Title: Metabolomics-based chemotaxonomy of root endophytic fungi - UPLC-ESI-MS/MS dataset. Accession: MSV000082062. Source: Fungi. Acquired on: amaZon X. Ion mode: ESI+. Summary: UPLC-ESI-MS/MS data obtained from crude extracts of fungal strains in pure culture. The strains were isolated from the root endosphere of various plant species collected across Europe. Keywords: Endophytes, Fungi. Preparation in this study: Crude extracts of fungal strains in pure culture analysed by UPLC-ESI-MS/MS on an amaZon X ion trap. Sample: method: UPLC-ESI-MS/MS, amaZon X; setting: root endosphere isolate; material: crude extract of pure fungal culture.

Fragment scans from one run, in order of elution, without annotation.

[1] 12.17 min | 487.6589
strong (>30%): 310.992 469.224 317.135 470.236 468.340 318.268 476.005
medium (5-30%): 425.027 303.005 295.147 451.172 467.962 467.296 305.059 441.412 409.210 349.099 427.304 449.300 469.384 257.084 312.016 477.112 442.837 259.115 157.022 467.115 390.167

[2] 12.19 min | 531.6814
strong (>30%): 512.265 442.290 311.223 515.340 513.202 486.307 513.474 309.163 445.363 222.982 514.170
medium (5-30%): 511.188 406.118 310.140 251.111 522.497 403.188 275.189 359.095 349.043 269.085 274.146 495.224 520.116 351.193 488.394 315.055 295.203

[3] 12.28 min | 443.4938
strong (>30%): 425.257 427.268 407.260 426.248 397.220 424.309 409.219
medium (5-30%): 283.082 410.195 315.186 187.983 317.112 434.241 291.102 187.115 406.342 320.072 382.289 217.138 345.200 386.240 225.046 396.209 281.116 356.147 241.044 254.999 408.261

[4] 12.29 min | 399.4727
strong (>30%): 379.301 313.195 312.175
medium (5-30%): 295.221 253.152 339.301 308.145 309.149 380.270 270.182 217.167 272.149 327.234 296.208 255.096 326.222 271.187 239.169 198.094 381.229 273.151 382.174 355.211 294.223 337.292 242.174 299.089 228.084

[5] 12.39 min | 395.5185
strong (>30%): 377.282 311.171
medium (5-30%): 269.158 325.207 251.152 293.117 307.163 271.135 376.277 253.177 297.169 199.071 255.164 378.258 213.236 312.127 279.182
weak (<5%): 185.082 321.233 211.163 336.140 223.130 283.149 293.268 254.130 237.102 245.310 227.108

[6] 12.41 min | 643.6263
strong (>30%): 625.299 626.388 333.111 599.259 627.352 335.157 624.417 331.175
medium (5-30%): 607.363 597.291 425.224 317.119 195.043 609.297 349.163 600.188 608.256 287.148 315.266 529.233 538.147 213.147 390.182 610.382 437.459 347.156 478.682 557.144

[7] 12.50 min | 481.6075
strong (>30%): 355.181
medium (5-30%): 356.208 403.186 465.342
weak (<5%): 283.188

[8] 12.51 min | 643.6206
strong (>30%): 625.342 627.368 597.214 610.369 624.326 623.314 335.223 331.145 333.170 599.242 461.237 609.309 351.213
medium (5-30%): 626.340 332.173 598.198 607.372 349.207 462.150 315.110 641.292 611.406 608.341 460.128 557.180 195.072 600.340 634.709

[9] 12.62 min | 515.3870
strong (>30%): 395.312
medium (5-30%): 435.296 396.295 397.352 436.265
weak (<5%): 350.206 347.169 411.255 391.344

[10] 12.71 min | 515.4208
strong (>30%): 395.293
medium (5-30%): 435.282 396.270 457.279 258.116 458.266
weak (<5%): 428.165 427.202 397.339 436.238 347.239 411.313 497.383 436.420 481.145 412.211 391.257

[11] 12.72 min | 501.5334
strong (>30%): 482.272 457.280 455.328 439.349 295.247 467.295 167.022 347.219 485.288 482.431 305.103 464.107 483.527 461.238 483.197 426.209 410.147 445.210 456.192 441.209 429.333 232.055 401.022 333.211 317.107 402.297 458.209
medium (5-30%): 160.835

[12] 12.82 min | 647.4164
strong (>30%): 333.164 647.410 335.145 627.328 629.444 195.024
medium (5-30%): 385.219 645.332 334.188 317.230 527.377 603.402 475.267 479.292 628.383 630.270 441.182 528.334 349.253 367.170 319.241 321.088 336.220 476.316 351.215 611.134 379.207 353.257

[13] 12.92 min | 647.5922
strong (>30%): 527.373 528.332
medium (5-30%): 567.347 333.187
weak (<5%): 529.323 479.262 629.369 337.292 195.029 543.296 351.288 265.051

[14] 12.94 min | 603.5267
strong (>30%): 483.360 585.316 523.303
medium (5-30%): 293.145 484.310 586.564 348.214 584.292 433.230 393.113 315.229 583.280 585.487 524.463 559.404 409.360 413.310 583.947 567.473 601.210 291.092 484.403 559.543
weak (<5%): 569.431 432.255 435.072 515.136 294.134

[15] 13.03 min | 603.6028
strong (>30%): 293.144 585.313 586.429 415.264 584.347 483.340 491.280 566.318 295.210 587.444
medium (5-30%): 484.286 413.308 294.133 275.155 311.202 291.171 523.271 447.308 470.235 591.834 414.186 334.362 310.106 549.217 405.147 565.352 433.382 515.268

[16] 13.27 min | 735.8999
strong (>30%): 717.324 477.376 615.333 716.488 718.385 719.345 373.142 699.163 403.086 700.319 564.283 717.719
medium (5-30%): 701.298 525.093 631.365 704.314 391.252 681.362 478.430 442.063 424.240 385.209 398.051 703.281 481.285 533.217 687.960 503.366

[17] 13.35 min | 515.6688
strong (>30%): 285.161 496.366 240.116
medium (5-30%): 429.397 499.303 383.054 323.271 288.272 497.304

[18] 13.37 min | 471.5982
strong (>30%): 261.054 425.428 427.300 398.118 214.992 449.303 271.241 452.871 329.959 468.190
medium (5-30%): 229.115 451.241 454.271 409.303 415.209 399.149 452.522 453.277 283.084 186.020 213.272 467.107 217.053 452.084 355.086 274.022 455.305 437.397

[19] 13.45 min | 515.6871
strong (>30%): 497.268 496.343 499.261 507.234 395.243 405.438 513.320 498.171 388.179 435.283 470.301 479.366 480.317 442.178 495.607 202.053 339.241 374.084 397.210 231.991 511.096 498.371 468.445 471.322 451.897 313.179 443.397 270.207

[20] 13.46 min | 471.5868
strong (>30%): 451.376 452.275 467.193 453.279
medium (5-30%): 469.210 424.363 187.986 335.272 435.202 461.741 468.176 436.371 319.022 156.960 337.346 273.150 348.959 319.213 337.064 313.228 455.282 325.151 293.023 289.205 454.267 225.022 395.178 466.491

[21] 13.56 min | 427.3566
strong (>30%): 409.280 407.280 410.317
medium (5-30%): 408.301 309.200 381.271 301.159 285.059 283.098 339.171 286.077 379.332 255.140 391.249 365.264 197.118 213.088 411.451 367.260 351.110 355.254 219.038 327.228 373.349 383.335 313.146 245.019 337.236

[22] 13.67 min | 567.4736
strong (>30%): 194.993
medium (5-30%): 319.247 271.063 379.216 548.404 195.981
weak (<5%): 353.269 337.152 335.235 405.301 320.181 549.336 421.154 336.204 528.303 507.235 238.886 435.209 493.198 550.452

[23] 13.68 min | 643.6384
strong (>30%): 625.347 626.320 627.370
medium (5-30%): 333.202 529.324 331.102 624.403 531.311 349.170 623.376 599.218 317.229 607.356 609.354 511.194 600.237 455.188 473.344 487.266
weak (<5%): 581.222 332.045 530.280 570.131 416.203 459.315 606.411 460.253 467.261

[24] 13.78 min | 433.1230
strong (>30%): 377.029 395.178 259.240 296.271 211.115 246.178 375.303 318.116 302.240
medium (5-30%): 293.303 395.434 264.902 401.303 170.928 184.147 305.209 413.334 389.209 285.054 403.272 188.049 255.083 245.236 298.111 398.239 121.954
weak (<5%): 266.235 385.011

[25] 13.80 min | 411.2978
strong (>30%): 353.285 269.103 391.285
medium (5-30%): 354.266 285.200 393.244 287.108 283.118 392.274 227.089 267.089 147.042 173.042 215.119 270.100 135.098 191.027 253.210 175.158 241.085 225.080 251.139 213.064 229.116 295.166 255.259 341.285 284.185

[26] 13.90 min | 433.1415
strong (>30%): 413.329 395.299 414.326
medium (5-30%): 415.171 285.193 301.195 396.377 312.306 297.225
weak (<5%): 392.227 311.164 245.053 349.147 397.208 248.241 372.175 319.178 379.242 303.262 387.350 204.959 155.988 299.154 250.178 304.084 233.151 213.172 405.116

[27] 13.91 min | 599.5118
strong (>30%): 307.166 581.321 582.359
medium (5-30%): 583.313 555.225 289.168 333.204 315.139 597.331 537.324 556.245 431.443 334.206 571.366 417.292 553.412 526.272 308.016 486.276 293.159 287.071 308.222 493.168 295.171 264.178 423.181 579.148 543.476

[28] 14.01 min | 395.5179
strong (>30%): 311.201 377.281 269.177 293.178 251.117
medium (5-30%): 378.260 312.218 325.184 271.156 307.180 294.221 241.132 335.223 270.229 227.125 199.119 253.117 223.104 308.151 265.202
weak (<5%): 197.150 237.179 297.175 215.146 211.065 337.231 268.106 255.155

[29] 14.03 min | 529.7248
strong (>30%): 513.362 485.165 511.402 510.309 413.163 195.002 483.276 423.189 482.149 425.318 493.242 494.403 255.272 520.210 318.226 391.305 359.146 442.293 327.043 383.238 380.272 436.491 512.463 516.272 510.006 281.089 412.178 150.990

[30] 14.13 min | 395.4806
strong (>30%): 311.186 377.270 269.124
medium (5-30%): 378.269 293.191 251.127 376.258 271.181 241.091 307.230 312.232 325.172 253.180 270.228 297.256 335.143 201.135 279.221 213.137 255.076 283.214 211.130 337.227 268.094 349.251 267.165 252.113 199.050

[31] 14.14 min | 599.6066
strong (>30%): 580.393 581.363 307.169 583.281 293.111 555.350 511.253
medium (5-30%): 556.415 565.406 315.174 455.303 493.247 537.257 561.870 564.668 557.148 581.871 582.381 569.397 528.397 245.303 512.414 266.147 588.335 371.154 337.294 525.401 263.098

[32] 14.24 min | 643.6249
strong (>30%): 625.337 626.384
medium (5-30%): 599.245 331.160 627.347 624.362 333.221 315.043 511.269 467.094 600.208 316.178 361.190 585.272 317.151 441.293 623.495 607.335 608.306 260.995 493.161 609.343 365.237 460.368 612.346 353.150
weak (<5%): 349.064 618.834

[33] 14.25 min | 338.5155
strong (>30%): 134.039 267.233
medium (5-30%): 266.146 135.150 210.209 226.119 268.082 133.066
weak (<5%): 256.247 211.084 253.154 282.199 321.154 285.024 280.333 247.116 227.273 148.115 319.175 106.077 170.069 323.272 322.178 149.052

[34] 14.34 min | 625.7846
strong (>30%): 333.169 315.163
medium (5-30%): 607.341 334.136 316.168 608.307
weak (<5%): 609.350 335.201

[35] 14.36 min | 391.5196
strong (>30%): 149.007 278.984
medium (5-30%): 167.003 149.976 113.102 280.173
weak (<5%): 168.049 267.163 260.043 268.233 260.936

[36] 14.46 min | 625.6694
strong (>30%): 333.200 315.182 377.263 620.352 607.354
medium (5-30%): 609.357 334.181 579.389 608.388 620.838 580.348 378.254 335.199 513.345 316.169 621.291 317.187 591.310
weak (<5%): 606.296 269.191 437.425 587.392 619.862 589.273 419.198 329.163 483.246 621.848

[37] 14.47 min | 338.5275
strong (>30%): 321.299 303.284
medium (5-30%): 322.294 304.317 135.106 177.162 205.106 149.170 163.140 123.145 240.199 254.188 247.198 191.150 121.148 125.115 282.215
weak (<5%): 268.296 114.110 109.130 184.131 207.250 233.181 219.156 212.221 111.137 137.125 226.254

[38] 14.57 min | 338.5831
strong (>30%): 321.290 303.263
medium (5-30%): 304.291 173.110 322.284 159.092 177.181 109.109 163.144 203.170 123.132 121.082 149.074 137.152 119.122 269.233 311.181 201.163 161.129 215.141 189.136 283.243 217.120 135.086 227.195 243.185 297.194 229.111

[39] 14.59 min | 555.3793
strong (>30%): 511.203 313.116 255.080 536.286 335.165 512.267 481.223 539.367
medium (5-30%): 538.340 271.105 493.223 553.113 423.241 553.285 398.741 449.201 376.174 273.093 405.258 513.914 537.448 327.139 314.154 519.386 497.480 467.207 261.084 175.085

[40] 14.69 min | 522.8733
strong (>30%): 298.330 270.279
medium (5-30%): 299.356 300.319 465.269 297.186 271.335 296.367 268.298
weak (<5%): 407.345 239.031 223.052 503.399 285.084 465.454 257.240 423.221 386.366 476.334 505.228 336.805 228.147 477.342 385.272

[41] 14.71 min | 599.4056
strong (>30%): 555.243 312.211 319.206 581.292 284.167 283.227 371.159 313.320
medium (5-30%): 343.299 538.205 340.325 341.422 537.185 311.210 582.504 597.277 443.291 265.087 418.478 342.208 511.197 301.148 307.239 423.294 579.410 580.340 466.282 552.269

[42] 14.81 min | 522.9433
strong (>30%): 298.341
medium (5-30%): 271.278 505.329 506.369 503.416 477.251 465.301 433.247 467.178 451.354 507.287
weak (<5%): 371.192 475.383 391.213 297.196 253.053 488.713 266.099 479.413 283.107 504.327 506.117 177.141 487.357 384.210 304.124 195.026 336.143

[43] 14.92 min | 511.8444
strong (>30%): 255.069
medium (5-30%): 467.146 197.072 493.457 495.310 283.219 423.157 492.311 212.996 405.175 450.398
weak (<5%): 459.087 469.320 378.991 404.303 465.340 455.367 398.084 255.986 341.366 464.320 256.153 198.053 492.583 177.222 413.086 311.201 431.241

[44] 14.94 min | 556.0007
strong (>30%): 551.621 550.677
medium (5-30%): 552.647 536.402 298.295 511.202 449.190 538.398 444.303 537.485
weak (<5%): 537.306 405.181 512.247 455.179 537.014 493.992 355.199 480.356 513.362 519.388 311.321 404.997 521.354 440.303 406.209 425.178 315.699 533.491

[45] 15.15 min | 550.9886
strong (>30%): 298.320 533.230
medium (5-30%): 299.352 534.207 505.343
weak (<5%): 381.304 504.865 535.269 515.153 393.122 466.116 194.944 445.287 531.189

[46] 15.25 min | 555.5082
strong (>30%): 511.196 512.202 493.122
medium (5-30%): 327.198 509.256 427.258 323.186 537.229 545.713 254.147 513.303 423.088 467.159 361.105 449.372 300.880 311.303 493.236 391.159 478.408 521.278 450.183 494.334 302.116 276.116 353.115 309.209 385.459

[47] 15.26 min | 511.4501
strong (>30%): 467.215 493.329 495.331 283.124 327.154 465.293
medium (5-30%): 384.409 492.262 355.127 491.403 424.157 449.131 421.025 297.024 354.270 494.222 406.992 379.142 469.261 441.303 423.070 328.104 367.203 365.303 176.968 491.116 261.105 311.117

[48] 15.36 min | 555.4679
strong (>30%): 511.199 537.322 512.180 513.229 467.275
medium (5-30%): 519.352 315.209 493.141 356.229 495.390 553.516 518.179 539.331 379.052 535.428 544.897 317.172 294.178 293.209 242.991 443.397 298.336 406.147 539.647 494.178 421.460 518.898 405.195

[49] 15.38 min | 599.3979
strong (>30%): 555.174 470.357 537.264 595.423 597.465 582.364 314.116 315.160 377.313 511.224 394.249
medium (5-30%): 556.242 579.350 499.366 467.187 564.453 313.098 471.453 405.152 412.232 317.135 345.176 488.383 379.028 301.105 469.246 414.272 256.123

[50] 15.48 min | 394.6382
strong (>30%): 134.069 323.263 322.219
medium (5-30%): 135.087 324.283 282.150
weak (<5%): 308.210 119.132 133.131 283.163

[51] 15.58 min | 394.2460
strong (>30%): 268.134 269.145
medium (5-30%): 267.139 335.236 211.057 251.150 309.210 199.062 134.125 323.208
weak (<5%): 270.139 225.133 227.104 336.239 253.135 284.198 283.253 375.241 291.157 249.160 241.173 173.063 279.193 197.146 171.116 235.125 252.160 322.264
